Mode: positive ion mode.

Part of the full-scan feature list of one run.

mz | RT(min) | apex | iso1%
125.961 | 13.14 | 1.0e1 | -
184.984 | 13.15 | 5.6e1 | -
223.988 | 13.15 | 3.9e1 | -
138.980 | 13.16 | 1.6e1 | -
108.961 | 13.16 | 1.0e1 | -
337.266 | 13.17 | 3.4e1 | -
284.913 | 13.17 | 1.5e1 | -
115.964 | 13.19 | 3.9e1 | -
110.016 | 13.20 | 2.8e1 | -
128.952 | 13.20 | 1.6e1 | -
243.882 | 13.21 | 3.0e1 | -
158.958 | 13.21 | 2.8e1 | -
100.014 | 13.21 | 1.8e1 | -
186.975 | 13.22 | 4.0e1 | -
385.299 | 13.22 | 1.3e1 | -
337.275 | 13.23 | 3.3e1 | -
111.974 | 13.23 | 1.7e1 | -
101.963 | 13.23 | 1.1e1 | -
101.509 | 13.24 | 1.7e1 | -
158.966 | 13.25 | 3.4e1 | -
185.986 | 13.25 | 1.3e1 | -
138.974 | 13.26 | 1.8e1 | -
284.904 | 13.26 | 1.3e1 | -
156.986 | 13.28 | 1.4e1 | -
243.886 | 13.29 | 2.8e1 | -
183.966 | 13.29 | 1.1e1 | -
100.010 | 13.30 | 2.3e1 | -
145.954 | 13.31 | 2.7e1 | -
245.883 | 13.31 | 2.0e1 | -
144.987 | 13.31 | 1.5e1 | -
158.962 | 13.33 | 3.9e1 | -
112.516 | 13.35 | 3.3e1 | -
137.962 | 13.35 | 1.7e1 | -
114.013 | 13.36 | 1.0e1 | -
140.996 | 13.39 | 4.8e1 | -
130.962 | 13.39 | 1.4e1 | -
282.916 | 13.39 | 1.2e1 | -
101.070 | 13.39 | 2.5e1 | -
224.992 | 13.39 | 1.3e1 | -
223.990 | 13.40 | 3.9e1 | -
128.951 | 13.40 | 1.3e1 | -
100.013 | 13.41 | 2.6e1 | -
341.268 | 13.42 | 1.3e1 | -
443.327 | 13.43 | 2.0e1 | -
137.966 | 13.43 | 1.9e1 | -
101.507 | 13.43 | 1.5e1 | -
154.968 | 13.44 | 3.4e1 | -
140.960 | 13.44 | 2.3e1 | -
143.960 | 13.45 | 6.9e1 | -
113.966 | 13.45 | 2.8e1 | -
100.010 | 13.47 | 2.6e1 | -
578.557 | 13.48 | 1.2e1 | -
178.983 | 13.50 | 1.5e1 | -
141.959 | 13.50 | 5.4e1 | -
115.965 | 13.50 | 3.5e1 | -
140.957 | 13.51 | 2.2e1 | -
101.507 | 13.52 | 1.4e1 | -
114.014 | 13.52 | 1.1e1 | -
245.876 | 13.53 | 1.7e1 | -
537.195 | 13.53 | 1.1e1 | -
141.955 | 13.54 | 3.6e1 | -
113.964 | 13.54 | 3.0e1 | -
101.010 | 13.54 | 1.1e1 | -
158.961 | 13.55 | 2.8e1 | -
313.913 | 13.56 | 1.4e1 | -
506.268 | 13.56 | 1.4e1 | -
154.967 | 13.56 | 3.1e1 | -
141.987 | 13.57 | 3.3e1 | -
270.095 | 13.57 | 1.4e1 | -
128.949 | 13.57 | 1.4e1 | -
138.977 | 13.59 | 1.8e1 | -
144.983 | 13.60 | 1.5e1 | -
541.183 | 13.61 | 1.2e1 | -
140.954 | 13.62 | 1.7e1 | -
158.964 | 13.63 | 3.3e1 | -
505.253 | 13.64 | 5.9e1 | -
483.276 | 13.64 | 1.7e1 | -
111.520 | 13.65 | 6.1e1 | -
125.974 | 13.65 | 1.4e1 | -
138.976 | 13.66 | 2.2e1 | -
101.508 | 13.66 | 2.0e1 | -
100.012 | 13.66 | 2.0e1 | -
146.981 | 13.66 | 1.0e1 | -
186.976 | 13.67 | 4.7e1 | -
145.955 | 13.67 | 2.9e1 | -
506.252 | 13.67 | 1.8e1 | -
223.987 | 13.68 | 4.1e1 | -
483.268 | 13.69 | 1.8e1 | -
466.254 | 13.69 | 1.1e1 | -
751.518 | 13.69 | 1.1e1 | -
245.879 | 13.70 | 1.8e1 | -
505.247 | 13.71 | 6.4e1 | 27
241.881 | 13.71 | 2.5e1 | -
464.423 | 13.71 | 1.0e1 | -
223.992 | 13.72 | 4.4e1 | -
165.986 | 13.72 | 3.1e1 | -
592.584 | 13.72 | 1.4e1 | -
452.414 | 13.72 | 1.2e1 | -
578.566 | 13.72 | 1.0e1 | -
112.516 | 13.72 | 3.3e1 | -
140.953 | 13.72 | 1.5e1 | -
143.960 | 13.74 | 6.6e1 | -
447.246 | 13.74 | 3.2e1 | -
182.962 | 13.75 | 6.6e1 | -
562.532 | 13.75 | 1.3e1 | -
186.979 | 13.76 | 4.1e1 | -
115.962 | 13.76 | 3.6e1 | -
154.971 | 13.76 | 3.2e1 | -
478.430 | 13.76 | 1.1e1 | -
144.968 | 13.76 | 1.1e1 | -
490.433 | 13.76 | 1.0e1 | -
505.257 | 13.77 | 5.8e1 | -
113.964 | 13.77 | 3.1e1 | -
145.958 | 13.77 | 3.0e1 | -
141.970 | 13.78 | 6.9e1 | -
223.988 | 13.78 | 4.5e1 | -
312.257 | 13.78 | 2.6e1 | -
101.010 | 13.78 | 1.4e1 | -
539.189 | 13.78 | 2.6e1 | -
537.181 | 13.78 | 1.2e1 | -
564.554 | 13.78 | 1.1e1 | -
140.993 | 13.79 | 4.8e1 | -
158.964 | 13.79 | 2.7e1 | -
101.508 | 13.79 | 1.3e1 | -
195.995 | 13.81 | 1.1e1 | -
143.957 | 13.83 | 7.1e1 | -
154.963 | 13.83 | 2.7e1 | -
483.271 | 13.83 | 1.8e1 | -
117.959 | 13.83 | 1.5e1 | -
707.460 | 13.83 | 1.2e1 | -
594.596 | 13.83 | 1.1e1 | -
140.996 | 13.85 | 4.4e1 | -
140.946 | 13.85 | 1.1e1 | -
101.073 | 13.86 | 3.3e1 | -
241.885 | 13.86 | 2.4e1 | -
145.951 | 13.87 | 2.5e1 | -
241.878 | 13.87 | 2.3e1 | -
144.983 | 13.87 | 1.9e1 | -
270.098 | 13.87 | 1.3e1 | -
143.961 | 13.88 | 7.1e1 | -
355.286 | 13.88 | 1.7e1 | -
101.503 | 13.88 | 1.6e1 | -
590.558 | 13.88 | 1.5e1 | -
385.285 | 13.89 | 2.0e1 | -
464.422 | 13.89 | 1.3e1 | -
447.246 | 13.89 | 3.0e1 | -
443.327 | 13.89 | 1.9e1 | -
141.981 | 13.90 | 4.9e1 | -
140.994 | 13.91 | 4.6e1 | -
137.969 | 13.91 | 1.4e1 | -
256.912 | 13.91 | 1.2e1 | -
223.989 | 13.92 | 4.8e1 | -
526.429 | 13.93 | 1.3e1 | -
592.583 | 13.93 | 1.2e1 | -
144.979 | 13.94 | 2.2e1 | -
117.963 | 13.94 | 1.8e1 | -
443.335 | 13.94 | 1.5e1 | -
243.884 | 13.94 | 4.9e1 | -
101.510 | 13.95 | 1.5e1 | -
454.450 | 13.95 | 1.3e1 | -
141.958 | 13.96 | 3.2e1 | -
312.264 | 13.96 | 2.5e1 | -
566.558 | 13.96 | 1.6e1 | -
506.471 | 13.96 | 1.0e1 | -
154.966 | 13.97 | 3.0e1 | -
466.429 | 13.97 | 1.7e1 | -
399.295 | 13.98 | 2.0e1 | -
355.277 | 13.98 | 1.5e1 | -
452.423 | 13.99 | 1.5e1 | -
575.413 | 13.99 | 1.5e1 | -
508.492 | 13.99 | 1.0e1 | -
115.965 | 14.00 | 3.0e1 | -
138.976 | 14.00 | 2.1e1 | -
492.452 | 14.00 | 1.9e1 | -
137.964 | 14.00 | 1.9e1 | -
634.608 | 14.00 | 1.2e1 | -
608.589 | 14.00 | 1.2e1 | -
620.614 | 14.00 | 1.1e1 | -
140.997 | 14.01 | 4.6e1 | -
465.255 | 14.01 | 3.9e1 | -
582.612 | 14.01 | 1.3e1 | -
290.608 | 14.01 | 1.2e1 | -
487.360 | 14.02 | 2.3e1 | -
539.179 | 14.02 | 2.1e1 | -
531.382 | 14.02 | 1.8e1 | -
574.519 | 14.02 | 1.0e1 | -
518.476 | 14.02 | 1.0e1 | -
444.345 | 14.02 | 1.0e1 | -
505.249 | 14.03 | 6.0e1 | -
117.959 | 14.03 | 1.1e1 | -
145.957 | 14.04 | 3.1e1 | -
154.969 | 14.04 | 2.2e1 | -
224.994 | 14.05 | 1.1e1 | -
596.607 | 14.05 | 1.0e1 | -
443.328 | 14.05 | 2.0e1 | -
144.985 | 14.05 | 1.9e1 | -
302.975 | 14.05 | 1.4e1 | -
140.994 | 14.06 | 6.8e1 | -
256.914 | 14.06 | 1.8e1 | -
158.965 | 14.07 | 2.7e1 | -
165.987 | 14.08 | 2.3e1 | -
183.963 | 14.08 | 1.8e1 | -
464.416 | 14.08 | 1.4e1 | -
245.883 | 14.09 | 2.9e1 | -
101.071 | 14.10 | 3.2e1 | -
468.449 | 14.10 | 1.4e1 | -
452.427 | 14.10 | 1.4e1 | -
399.301 | 14.11 | 2.5e1 | -
538.542 | 14.11 | 1.7e1 | -
550.523 | 14.11 | 1.9e1 | -
634.623 | 14.11 | 1.1e1 | -
279.233 | 14.12 | 2.9e1 | -
566.559 | 14.12 | 2.1e1 | -
490.441 | 14.12 | 1.7e1 | -
494.473 | 14.12 | 1.4e1 | -
510.499 | 14.13 | 1.8e1 | -
476.430 | 14.13 | 1.3e1 | -
594.581 | 14.13 | 1.3e1 | -
707.477 | 14.13 | 1.2e1 | -
243.883 | 14.14 | 4.6e1 | -
594.595 | 14.14 | 1.3e1 | -
146.982 | 14.14 | 1.1e1 | -
142.993 | 14.15 | 2.4e1 | -
592.576 | 14.15 | 1.9e1 | -
522.497 | 14.16 | 1.3e1 | -
141.985 | 14.16 | 5.0e1 | -
141.958 | 14.17 | 3.2e1 | -
570.458 | 14.17 | 1.6e1 | -
618.595 | 14.17 | 1.4e1 | -
498.498 | 14.17 | 1.1e1 | -
284.911 | 14.18 | 2.4e1 | -
672.641 | 14.18 | 1.0e1 | -
144.980 | 14.19 | 2.4e1 | -
138.972 | 14.19 | 2.3e1 | -
355.277 | 14.19 | 1.9e1 | -
101.009 | 14.20 | 1.5e1 | -
466.433 | 14.21 | 2.4e1 | -
536.514 | 14.21 | 1.8e1 | -
648.627 | 14.21 | 1.1e1 | 60
660.627 | 14.22 | 1.3e1 | -
142.989 | 14.22 | 2.7e1 | -
620.623 | 14.23 | 2.2e1 | -
492.449 | 14.23 | 1.6e1 | -
450.404 | 14.23 | 1.4e1 | -
634.607 | 14.23 | 1.1e1 | -
539.525 | 14.23 | 1.1e1 | -
114.070 | 14.23 | 1.0e1 | -
141.979 | 14.24 | 6.1e1 | -
223.990 | 14.24 | 4.9e1 | -
592.562 | 14.24 | 2.0e1 | -
183.970 | 14.24 | 1.2e1 | -
676.659 | 14.24 | 1.0e1 | -
101.506 | 14.25 | 1.8e1 | -
178.987 | 14.25 | 1.5e1 | -
604.558 | 14.25 | 1.3e1 | -
549.505 | 14.25 | 1.1e1 | -
582.589 | 14.25 | 1.0e1 | -
504.457 | 14.26 | 1.4e1 | -
124.956 | 14.26 | 1.0e1 | -
145.957 | 14.27 | 3.3e1 | -
100.011 | 14.27 | 2.4e1 | -
606.591 | 14.27 | 1.5e1 | -
580.573 | 14.27 | 1.4e1 | -
186.983 | 14.28 | 4.3e1 | -
252.859 | 14.28 | 1.1e1 | -
590.549 | 14.29 | 1.9e1 | -
138.970 | 14.29 | 1.9e1 | -
481.453 | 14.30 | 1.3e1 | -
426.405 | 14.30 | 1.2e1 | -
112.517 | 14.31 | 4.7e1 | -
487.357 | 14.31 | 3.7e1 | -
510.493 | 14.31 | 1.9e1 | -
662.657 | 14.31 | 1.3e1 | -
117.961 | 14.31 | 1.3e1 | -
186.977 | 14.32 | 4.4e1 | -
154.973 | 14.32 | 2.1e1 | -
608.619 | 14.32 | 1.9e1 | -
616.580 | 14.32 | 1.7e1 | -
158.965 | 14.33 | 1.6e1 | -
440.425 | 14.33 | 1.4e1 | -
442.429 | 14.33 | 1.1e1 | -
101.504 | 14.33 | 1.4e1 | -
636.654 | 14.33 | 1.1e1 | -
165.985 | 14.34 | 1.8e1 | -
113.962 | 14.34 | 1.8e1 | -
634.619 | 14.35 | 2.2e1 | -
630.595 | 14.35 | 1.4e1 | -
539.537 | 14.35 | 1.2e1 | -
466.433 | 14.36 | 2.6e1 | -
538.527 | 14.36 | 2.5e1 | -
524.511 | 14.36 | 1.6e1 | -
564.548 | 14.36 | 1.6e1 | -
141.985 | 14.37 | 5.5e1 | -
223.988 | 14.37 | 5.4e1 | -
241.884 | 14.37 | 2.3e1 | -
518.466 | 14.37 | 1.4e1 | -
399.310 | 14.38 | 3.3e1 | -
590.564 | 14.38 | 1.6e1 | -
456.460 | 14.38 | 1.3e1 | -
468.455 | 14.38 | 2.5e1 | -
600.550 | 14.38 | 1.4e1 | -
539.537 | 14.38 | 1.2e1 | -
487.357 | 14.39 | 2.9e1 | -
646.636 | 14.39 | 1.8e1 | -
644.591 | 14.39 | 1.2e1 | -
537.525 | 14.39 | 1.1e1 | -
128.948 | 14.39 | 1.0e1 | -
355.285 | 14.40 | 3.0e1 | -
566.571 | 14.40 | 2.5e1 | -
506.456 | 14.40 | 2.0e1 | -
443.331 | 14.41 | 4.4e1 | -
604.578 | 14.41 | 2.0e1 | -
145.957 | 14.42 | 3.6e1 | -
142.989 | 14.42 | 2.7e1 | -
608.604 | 14.42 | 2.2e1 | -
550.530 | 14.42 | 2.2e1 | -
596.607 | 14.42 | 2.1e1 | -
137.967 | 14.42 | 1.5e1 | -
413.258 | 14.42 | 1.4e1 | -
482.465 | 14.44 | 2.8e1 | -
524.520 | 14.44 | 2.3e1 | -
638.646 | 14.44 | 1.3e1 | -
586.528 | 14.44 | 1.2e1 | -
523.488 | 14.44 | 1.8e1 | -
592.592 | 14.44 | 1.7e1 | -
158.965 | 14.44 | 1.7e1 | -
565.547 | 14.44 | 1.0e1 | -
241.887 | 14.45 | 2.4e1 | -
540.545 | 14.45 | 2.3e1 | -
355.274 | 14.46 | 2.2e1 | -
588.546 | 14.46 | 1.3e1 | -
618.594 | 14.48 | 2.1e1 | -
632.610 | 14.48 | 1.8e1 | -
101.506 | 14.48 | 1.6e1 | -
531.372 | 14.48 | 1.3e1 | -
674.658 | 14.48 | 1.1e1 | -
621.626 | 14.48 | 1.0e1 | -
646.623 | 14.49 | 1.7e1 | -
101.009 | 14.49 | 1.7e1 | -
154.968 | 14.49 | 1.6e1 | -
470.457 | 14.49 | 1.4e1 | -
472.479 | 14.49 | 1.1e1 | -
536.505 | 14.50 | 1.9e1 | -
636.619 | 14.50 | 1.8e1 | -
465.417 | 14.50 | 1.1e1 | -
608.597 | 14.51 | 3.0e1 | -
110.016 | 14.51 | 1.9e1 | -
284.908 | 14.52 | 2.3e1 | -
490.439 | 14.52 | 1.8e1 | -
572.507 | 14.52 | 1.0e1 | -
311.253 | 14.53 | 3.5e1 | -
138.974 | 14.53 | 1.9e1 | -
367.188 | 14.53 | 1.8e1 | -
467.443 | 14.53 | 1.4e1 | -
476.413 | 14.53 | 1.2e1 | -
478.440 | 14.54 | 2.4e1 | -
554.562 | 14.54 | 2.3e1 | -
568.560 | 14.54 | 2.2e1 | -
594.594 | 14.54 | 2.2e1 | -
165.986 | 14.54 | 1.8e1 | -
137.963 | 14.54 | 1.8e1 | -
526.521 | 14.54 | 1.4e1 | -
544.485 | 14.54 | 1.1e1 | -
101.070 | 14.54 | 3.5e1 | -
480.457 | 14.54 | 3.3e1 | -
622.638 | 14.54 | 2.4e1 | -
580.578 | 14.54 | 1.9e1 | -
607.592 | 14.54 | 1.6e1 | -
440.415 | 14.54 | 1.4e1 | -
676.685 | 14.54 | 1.3e1 | -
101.073 | 14.55 | 3.3e1 | -
508.488 | 14.55 | 2.7e1 | -
270.093 | 14.55 | 1.7e1 | -
611.639 | 14.55 | 1.0e1 | -
539.185 | 14.56 | 2.7e1 | -
466.265 | 14.56 | 2.6e1 | -
115.966 | 14.56 | 2.5e1 | -
470.471 | 14.56 | 1.7e1 | -
630.587 | 14.56 | 1.5e1 | -
183.958 | 14.56 | 1.2e1 | -
466.445 | 14.57 | 2.9e1 | -
646.626 | 14.57 | 2.0e1 | -
562.519 | 14.58 | 2.4e1 | -
457.323 | 14.58 | 1.5e1 | -
553.542 | 14.58 | 1.5e1 | -
578.187 | 14.58 | 1.1e1 | -
606.595 | 14.59 | 2.7e1 | -
112.970 | 14.59 | 1.3e1 | -
495.474 | 14.59 | 1.2e1 | -
223.986 | 14.60 | 4.6e1 | -
522.500 | 14.60 | 2.9e1 | -
100.010 | 14.60 | 2.9e1 | -
556.583 | 14.60 | 1.5e1 | -
533.477 | 14.60 | 1.3e1 | -
256.264 | 14.60 | 3.3e1 | -
145.955 | 14.60 | 3.2e1 | -
117.966 | 14.60 | 1.1e1 | -
494.462 | 14.61 | 3.8e1 | -
482.474 | 14.61 | 3.4e1 | -
241.883 | 14.61 | 2.5e1 | -
